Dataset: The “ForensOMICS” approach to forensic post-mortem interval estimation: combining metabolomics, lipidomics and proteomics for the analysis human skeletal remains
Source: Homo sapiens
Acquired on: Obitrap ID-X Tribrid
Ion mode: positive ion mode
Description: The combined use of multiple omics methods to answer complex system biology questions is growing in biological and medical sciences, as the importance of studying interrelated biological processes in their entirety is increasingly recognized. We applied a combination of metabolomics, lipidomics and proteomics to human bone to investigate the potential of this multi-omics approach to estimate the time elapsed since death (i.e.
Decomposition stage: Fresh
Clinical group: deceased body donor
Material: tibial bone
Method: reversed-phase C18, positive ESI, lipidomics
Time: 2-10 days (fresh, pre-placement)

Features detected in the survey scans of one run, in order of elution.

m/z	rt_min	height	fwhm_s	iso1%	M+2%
865.669	11.58	6.1e5	8	73	-
875.781	11.59	1.1e6	7	-	-
778.766	11.59	7.3e5	4	63	-
887.789	11.59	4.9e5	9	-	-
749.039	11.59	4.6e5	27	-	-
823.824	11.59	3.1e5	3	66	-
915.813	11.59	2.7e5	4	-	-
513.420	11.60	8.9e5	11	-	-
712.661	11.60	5.5e5	3	66	-
793.066	11.60	4.1e5	4	-	-
453.400	11.60	3.4e5	3	-	-
924.643	11.60	3.0e5	4	-	-
528.439	11.60	3.0e5	10	-	-
646.972	11.60	2.7e5	21	-	-
955.851	11.60	2.6e5	9	84	-
497.390	11.60	2.5e5	13	-	-
1141.823	11.60	2.5e5	11	-	-
885.769	11.60	2.4e5	8	-	-
833.640	11.60	2.4e5	57	-	-
735.024	11.60	2.4e5	9	-	-
804.781	11.60	1.5e6	5	72	20
901.797	11.60	1.2e6	8	-	-
849.839	11.60	7.1e5	4	65	-
684.630	11.60	3.6e5	4	50	-
651.457	11.60	3.0e5	17	-	-
941.829	11.60	2.4e5	6	-	-
892.688	11.61	5.2e5	6	-	-
895.758	11.63	1.7e6	6	-	-
868.740	11.63	1.2e6	6	60	-
912.801	11.63	1.0e6	7	58	-
891.684	11.63	8.6e5	7	-	-
592.420	11.63	7.9e5	4	73	-
938.816	11.63	6.7e5	6	62	-
882.755	11.63	5.4e5	8	52	-
946.154	11.63	3.5e5	15	-	-
524.710	11.63	2.5e5	20	-	-
917.700	11.64	6.3e5	8	71	29
901.626	11.64	5.2e5	9	-	-
910.786	11.64	2.7e5	4	86	-
942.815	11.64	2.6e5	9	54	-
888.766	11.65	3.4e5	5	63	-
598.087	11.65	3.3e5	4	-	-
878.719	11.65	3.1e5	6	-	-
914.780	11.66	3.0e5	7	-	-
908.771	11.67	3.2e5	6	78	-
766.693	11.68	1.5e6	2	-	-
892.797	11.68	1.3e6	2	78	35
668.483	11.68	7.7e5	11	-	-
754.693	11.68	6.7e5	6	62	-
727.027	11.68	5.1e5	7	-	-
930.813	11.68	3.6e5	11	63	-
651.123	11.68	3.5e5	5	-	-
954.845	11.68	2.9e5	6	64	-
492.365	11.68	2.5e5	17	-	-
906.812	11.68	2.5e5	12	-	-
896.667	11.68	2.4e5	7	-	-
785.664	11.69	2.9e5	6	59	-
946.787	11.70	1.9e6	7	73	-
975.821	11.70	6.1e5	7	-	-
974.817	11.72	7.8e5	8	-	-
811.680	11.72	7.6e5	6	48	19
972.803	11.72	2.5e5	8	87	-
956.829	11.74	3.6e5	6	-	-
648.463	11.75	2.5e5	23	-	-
853.669	11.76	3.0e5	5	48	-
837.695	11.76	1.3e6	6	63	18
978.835	11.76	1.0e6	5	65	26
953.824	11.76	7.4e5	12	36	-
728.660	11.76	6.3e5	7	60	-
568.402	11.76	3.5e5	6	-	-
554.394	11.76	3.3e5	8	-	-
955.758	11.76	2.8e5	3	43	-
622.441	11.77	3.2e5	21	-	-
984.860	11.77	2.4e5	7	72	-
792.709	11.78	1.1e6	2	-	-
700.629	11.78	8.3e5	10	40	-
958.842	11.78	3.6e5	13	-	-
700.558	11.78	3.4e5	3	-	-
1009.745	11.78	3.3e5	14	-	-
616.491	11.78	3.3e5	7	-	-
542.427	11.78	2.8e5	3	-	-
558.449	11.78	2.7e5	5	-	-
863.711	11.82	1.1e6	7	54	-
684.630	11.82	3.9e5	4	-	-
658.615	11.82	2.7e5	3	-	-
686.645	11.82	2.7e5	3	-	-
849.840	11.82	2.5e5	3	-	-
866.601	11.82	2.5e5	21	-	-
804.782	11.82	4.9e5	6	72	-
889.726	11.82	4.6e5	5	59	-
888.112	11.82	2.7e5	16	74	-
490.500	11.85	3.3e5	4	-	-
976.833	11.86	1.7e6	6	76	-
938.816	11.86	5.0e5	4	-	-
621.771	11.86	3.7e5	11	-	-
953.758	11.86	3.5e5	4	74	-
964.832	11.86	3.5e5	4	67	-
943.716	11.87	4.3e5	4	65	31
927.741	11.88	1.6e6	5	77	27
924.642	11.89	2.5e5	6	-	-
949.862	11.91	4.2e5	6	-	-
773.663	11.91	2.7e5	4	-	-
862.784	11.92	1.0e6	7	70	-
841.668	11.92	7.0e5	4	60	-
837.774	11.92	4.4e5	4	-	-
815.654	11.92	3.8e5	4	-	-
851.780	11.93	1.2e6	7	-	-
521.458	11.93	4.6e5	6	-	-
814.157	11.93	4.1e5	6	-	-
836.769	11.94	4.8e5	5	-	-
893.685	11.94	3.7e5	3	-	-
825.764	11.95	5.0e5	6	-	-
827.402	11.95	4.3e5	5	-	-
894.812	11.95	3.7e5	5	-	-
820.621	11.95	3.2e5	4	-	-
920.828	11.96	1.3e6	7	77	23
1036.772	11.96	9.6e5	9	59	-
867.684	11.96	8.7e5	9	-	-
778.549	11.96	6.2e5	5	-	-
948.859	11.96	6.2e5	7	-	-
1140.821	11.96	5.5e5	11	-	-
865.596	11.96	4.1e5	6	-	-
801.067	11.96	3.6e5	5	-	-
1097.794	11.96	3.5e5	5	-	-
910.125	11.96	3.1e5	5	-	-
484.412	11.96	2.7e5	3	-	-
852.783	11.96	2.7e5	4	-	-
547.473	11.97	5.3e5	7	-	-
713.011	11.97	2.9e5	3	-	-
839.858	11.98	6.4e5	8	-	-
920.689	11.98	5.8e5	6	-	-
839.816	11.98	5.6e5	5	-	-
408.333	11.98	4.0e5	3	-	-
888.800	11.99	1.7e6	4	66	-
792.564	11.99	1.5e6	2	-	-
814.578	11.99	1.2e6	4	-	-
734.522	11.99	1.1e6	5	-	-
363.312	11.99	1.0e6	9	-	-
901.626	11.99	8.4e5	7	-	-
887.784	11.99	7.0e5	3	-	-
917.827	11.99	6.6e5	2	-	-
549.488	11.99	5.8e5	6	-	-
658.476	11.99	5.5e5	4	-	-
905.698	11.99	5.4e5	10	-	-
716.517	11.99	5.3e5	3	-	-
760.541	11.99	5.2e5	3	-	-
904.816	11.99	4.9e5	7	-	-
880.615	11.99	4.5e5	6	-	-
965.717	11.99	4.5e5	3	-	-
684.563	11.99	4.5e5	3	-	-
1125.829	11.99	4.4e5	3	-	-
407.338	11.99	4.4e5	11	-	-
593.089	11.99	4.3e5	5	-	-
636.446	11.99	4.2e5	3	-	-
585.477	11.99	3.9e5	4	-	-
488.360	11.99	3.8e5	7	-	-
815.080	11.99	3.6e5	3	-	-
746.528	11.99	3.2e5	3	-	-
575.504	12.00	7.0e5	7	-	-
868.687	12.00	5.0e5	7	-	-
749.039	12.00	4.9e5	3	-	-
916.798	12.00	3.2e5	5	-	-
918.831	12.01	4.5e5	3	-	-
452.323	12.02	4.9e5	3	-	-
573.489	12.02	4.5e5	6	-	-
881.098	12.03	4.4e5	5	-	-
601.520	12.04	9.3e5	6	-	-
893.700	12.04	8.9e5	10	-	-
865.553	12.04	6.7e5	5	-	-
576.507	12.04	6.5e5	3	-	-
822.576	12.04	6.3e5	8	-	-
923.640	12.04	5.1e5	4	-	-
866.543	12.04	4.9e5	4	-	-
872.447	12.04	4.8e5	5	-	-
793.065	12.04	4.1e5	6	-	-
895.704	12.04	2.7e5	7	-	-
388.256	12.04	6.4e5	5	-	-
624.458	12.04	6.3e5	5	-	-
716.517	12.04	6.1e5	3	-	-
943.843	12.04	5.9e5	6	74	-
878.643	12.04	5.0e5	12	-	-
916.824	12.04	4.9e5	4	-	-
788.611	12.04	4.2e5	6	-	-
945.712	12.04	3.2e5	5	-	-
616.961	12.04	2.6e5	6	-	-
940.832	12.05	1.2e6	8	86	-
910.786	12.05	9.0e5	9	-	-
946.152	12.05	4.8e5	5	-	-
524.710	12.05	4.1e5	5	-	-
881.761	12.05	3.9e5	5	77	-
922.669	12.05	2.9e5	5	-	-
790.590	12.06	1.9e6	3	24	-
770.551	12.06	1.9e6	2	-	-
688.522	12.06	1.7e6	2	-	-
483.410	12.06	1.7e6	3	-	-
496.422	12.06	1.5e6	4	-	-
858.101	12.06	1.4e6	8	-	-
584.474	12.06	1.4e6	2	-	-
732.548	12.06	1.3e6	5	31	-
778.047	12.06	1.3e6	9	-	-
948.719	12.06	1.2e6	4	38	-
800.060	12.06	1.2e6	4	79	-
843.584	12.06	1.2e6	2	83	-
584.438	12.06	1.2e6	2	-	-
913.799	12.06	1.2e6	4	-	-
821.571	12.06	1.2e6	6	91	-
703.541	12.06	1.1e6	4	-	-
1168.852	12.06	1.1e6	3	64	-
1080.799	12.06	1.1e6	9	68	-
1124.825	12.06	1.0e6	8	83	-
879.612	12.06	9.6e5	9	95	-
992.746	12.06	9.2e5	4	66	-
712.509	12.06	8.5e5	4	-	-
904.693	12.06	8.5e5	3	-	-
865.596	12.06	8.5e5	1	78	-
816.641	12.06	8.5e5	3	-	-
924.141	12.06	8.4e5	3	-	-
885.774	12.06	8.3e5	4	-	-
672.491	12.06	8.2e5	5	-	-
964.716	12.06	7.9e5	4	63	-
526.396	12.06	7.6e5	8	-	-
672.527	12.06	7.6e5	4	-	-
1052.767	12.06	7.6e5	9	-	-
776.575	12.06	7.6e5	3	-	-
1008.740	12.06	7.1e5	7	-	-
432.282	12.06	7.1e5	5	-	-
421.354	12.06	7.0e5	7	-	-
858.603	12.06	6.7e5	7	-	-
1096.793	12.06	6.0e5	4	-	-
728.590	12.06	5.9e5	1	-	-
702.503	12.06	5.9e5	2	-	-
820.600	12.06	5.8e5	4	-	-
683.000	12.06	5.8e5	13	-	-
958.843	12.06	5.8e5	2	-	-
1184.846	12.06	5.5e5	2	-	-
554.427	12.06	5.4e5	8	-	-
939.815	12.06	5.2e5	4	-	-
476.308	12.06	4.5e5	6	-	-
629.504	12.06	4.1e5	2	-	-
936.804	12.06	4.0e5	4	-	-
815.082	12.06	4.0e5	4	-	-
497.389	12.06	3.8e5	3	-	-
616.490	12.06	3.8e5	12	-	-
656.531	12.06	3.6e5	4	-	-
760.579	12.06	3.6e5	4	-	-
378.331	12.06	3.2e5	3	-	-
599.504	12.06	2.6e5	6	-	-
930.832	12.07	5.3e5	8	-	-
899.895	12.08	6.5e5	4	-	-
911.790	12.08	6.2e5	8	-	-
905.748	12.10	1.1e6	8	23	-
894.703	12.10	6.0e5	7	-	-
621.772	12.10	5.5e5	5	-	-
920.721	12.10	4.2e5	8	52	-
928.743	12.11	2.9e5	5	-	-
504.369	12.11	2.5e5	13	-	-
919.714	12.13	9.5e5	9	-	-
942.841	12.13	4.9e5	4	-	-
749.039	12.13	4.3e5	5	-	-
464.375	12.13	3.9e5	16	-	-
938.815	12.13	3.8e5	3	-	-
408.333	12.13	3.6e5	12	-	-
491.877	12.13	3.3e5	3	-	-
627.103	12.13	2.9e5	8	-	-
835.625	12.13	2.5e5	4	-	-
572.935	12.13	2.4e5	3	-	-
976.833	12.13	7.2e5	6	71	-
422.385	12.13	5.2e5	17	-	-
534.388	12.13	2.8e5	9	-	-
986.875	12.13	2.7e5	8	-	-
498.402	12.13	2.4e5	11	-	-
794.724	12.15	1.9e6	2	57	-
782.725	12.16	1.5e6	6	-	-
533.719	12.16	4.4e5	14	-	-
539.050	12.16	3.6e5	12	-	-
959.848	12.16	3.3e5	9	69	-
784.731	12.16	2.6e5	7	-	-
865.797	12.17	4.2e5	6	-	-
491.376	12.17	4.0e5	21	-	-
563.739	12.17	3.0e5	11	-	-
783.728	12.19	8.4e5	5	-	-
557.414	12.20	9.7e5	19	73	-
813.695	12.20	9.0e5	5	52	-
548.394	12.20	4.6e5	12	-	-
855.685	12.20	4.3e5	6	68	-
673.495	12.20	3.0e5	8	-	-
752.714	12.20	2.6e5	6	-	-
753.718	12.20	2.5e5	3	-	-
505.893	12.21	5.8e5	3	-	-
660.988	12.21	3.5e5	13	-	-
607.096	12.22	5.5e5	2	-	-
647.460	12.22	5.0e5	16	60	-
448.339	12.22	2.8e5	13	-	-
535.401	12.22	1.2e6	4	19	-
527.906	12.22	7.6e5	16	-	-
712.509	12.22	7.5e5	7	-	-
881.700	12.22	6.9e5	6	64	29
592.755	12.22	6.6e5	3	-	-
672.491	12.22	6.4e5	11	-	-
419.317	12.22	6.4e5	115	25	-
563.070	12.22	6.3e5	6	-	-
577.745	12.22	5.9e5	11	99	-
638.974	12.22	4.8e5	2	-	-
513.890	12.22	4.8e5	6	-	-
497.426	12.22	4.5e5	5	-	-
666.133	12.22	4.1e5	3	-	-
519.378	12.22	3.9e5	2	-	-
636.447	12.22	3.9e5	6	-	-
580.430	12.22	3.8e5	8	-	-
576.412	12.22	3.5e5	7	-	-
364.343	12.22	3.5e5	18	-	-
907.715	12.22	3.4e5	7	77	-
550.420	12.22	3.2e5	16	-	-
713.011	12.22	3.1e5	6	-	-
931.844	12.22	3.1e5	4	-	-
651.457	12.22	2.6e5	9	95	-
627.438	12.22	2.5e5	4	-	-
622.441	12.22	2.5e5	11	-	-
1082.804	12.22	2.5e5	7	-	-
891.742	12.23	1.9e6	7	53	-
623.955	12.23	1.3e6	12	-	-
534.054	12.23	4.8e5	9	-	-
778.729	12.23	4.4e5	7	46	-
804.745	12.23	3.4e5	5	79	-
532.386	12.23	3.3e5	7	-	-
466.375	12.23	3.3e5	8	-	-
920.687	12.23	2.9e5	10	-	-
548.505	12.23	2.7e5	18	-	-
572.464	12.23	2.7e5	5	-	-
585.442	12.23	2.6e5	14	-	-
483.880	12.23	2.5e5	16	-	-
646.971	12.23	2.4e5	15	-	-
832.637	12.24	4.9e5	8	-	-
893.748	12.25	3.4e5	6	-	-
955.774	12.27	6.2e5	8	61	-
553.726	12.27	4.2e5	3	-	-
910.859	12.27	2.5e5	8	64	-
945.732	12.29	6.6e5	7	65	-
483.377	12.29	4.5e5	21	-	-
940.833	12.29	1.1e6	6	77	-
924.693	12.29	3.1e5	6	-	-
912.802	12.30	1.8e6	7	71	-
966.848	12.30	6.5e5	7	-	-
919.716	12.33	5.9e5	5	53	-
690.998	12.33	2.8e5	6	-	-
820.740	12.34	1.9e6	3	49	-
571.932	12.34	1.3e6	16	-	-
708.513	12.34	8.0e5	3	58	-
756.536	12.34	7.3e5	7	-	-
622.106	12.34	4.9e5	5	-	-
878.730	12.34	4.9e5	4	-	-
558.419	12.34	4.6e5	2	-	-
528.408	12.34	4.5e5	3	-	-
967.852	12.34	4.4e5	6	-	-
470.352	12.34	3.2e5	3	-	-
660.517	12.34	3.2e5	6	-	-
939.817	12.34	3.0e5	5	-	-
528.438	12.34	2.7e5	5	-	-
881.117	12.34	2.6e5	3	-	-
509.700	12.34	2.5e5	8	-	-
510.438	12.35	4.0e5	6	-	-
888.113	12.35	3.8e5	5	-	-
616.961	12.35	3.3e5	5	-	-
524.376	12.35	2.8e5	6	-	-
817.645	12.35	2.6e5	3	-	-
938.817	12.35	2.6e5	3	-	-
539.385	12.35	2.5e5	7	-	-
519.044	12.35	4.0e5	18	-	-
620.438	12.35	3.3e5	4	39	-
717.522	12.35	3.2e5	5	-	-
487.362	12.35	3.0e5	3	-	-
443.337	12.35	2.4e5	4	-	-
466.411	12.36	4.8e5	5	-	-
896.720	12.36	4.5e5	3	-	-
946.154	12.36	3.8e5	3	-	-
965.717	12.36	3.5e5	5	-	-
793.066	12.36	3.4e5	5	-	-
859.105	12.36	2.8e5	5	-	-
1097.798	12.36	2.8e5	3	-	-
890.815	12.39	1.8e6	7	56	-
827.711	12.39	1.7e6	5	63	-
895.715	12.39	1.0e6	15	-	-
869.700	12.39	9.8e5	5	-	-
902.129	12.39	7.8e5	15	-	-
1052.768	12.39	6.8e5	5	-	-
919.846	12.39	6.8e5	4	-	-
772.615	12.39	6.6e5	7	-	-
452.323	12.39	5.3e5	15	-	-
1184.845	12.39	4.5e5	5	-	-
1140.821	12.39	4.2e5	5	-	-
427.379	12.39	2.5e5	3	-	-
864.800	12.39	5.6e5	3	-	-
378.331	12.40	3.3e5	5	-	-
800.561	12.41	5.2e5	6	-	-
549.489	12.42	1.4e6	5	43	-
879.612	12.42	8.9e5	13	-	-
1168.850	12.42	6.9e5	9	-	-
570.421	12.42	6.1e5	6	-	-
488.360	12.43	3.9e5	8	-	-
777.545	12.44	1.7e6	9	-	-
